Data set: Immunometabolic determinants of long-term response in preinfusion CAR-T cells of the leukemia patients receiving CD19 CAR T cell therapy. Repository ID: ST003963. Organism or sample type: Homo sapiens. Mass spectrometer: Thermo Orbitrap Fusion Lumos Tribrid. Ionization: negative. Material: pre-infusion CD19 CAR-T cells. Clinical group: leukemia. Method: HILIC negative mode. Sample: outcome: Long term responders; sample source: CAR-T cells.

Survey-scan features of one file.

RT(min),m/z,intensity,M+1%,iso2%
8.09,438.9233,4.0e4,-,-
8.09,199.1711,3.0e4,-,-
8.09,393.1016,2.9e4,-,-
8.09,146.9659,1.5e5,-,-
8.09,258.9577,1.1e5,-,-
8.09,306.0401,5.1e4,-,-
8.09,213.0378,3.1e4,-,-
8.10,73.0294,2.7e5,-,-
8.10,121.0444,2.7e5,-,-
8.10,253.0862,6.9e4,-,-
8.10,198.9913,5.3e4,-,-
8.10,456.8433,4.0e4,-,-
8.11,195.0512,2.7e5,9,-
8.11,280.9971,7.2e4,-,-
8.11,196.9031,2.8e4,-,-
8.12,398.9305,5.8e4,-,-
8.12,274.8801,4.5e4,-,-
8.12,236.9530,4.4e4,-,-
8.12,257.0152,3.5e4,-,-
8.12,237.9503,3.0e4,-,-
8.13,124.1219,3.2e5,-,-
8.13,94.9806,3.1e5,-,-
8.13,334.9384,3.0e5,-,-
8.13,313.9309,2.2e5,-,-
8.13,113.0244,2.0e5,-,-
8.13,142.0203,1.8e5,-,-
8.13,131.0350,1.7e5,-,-
8.13,257.9605,1.4e5,-,-
8.13,255.0750,1.2e5,-,-
8.13,165.0751,9.2e4,-,-
8.13,154.9656,6.8e4,-,-
8.13,150.0231,3.5e4,-,-
8.13,358.9746,3.3e4,-,-
8.13,221.0037,3.2e4,-,-
8.14,387.0259,3.1e4,-,-
8.14,413.0216,2.8e4,-,-
8.15,197.9941,6.6e4,-,-
8.16,116.9285,2.1e5,-,-
8.17,127.0512,1.5e5,-,-
8.17,398.1199,6.2e4,-,-
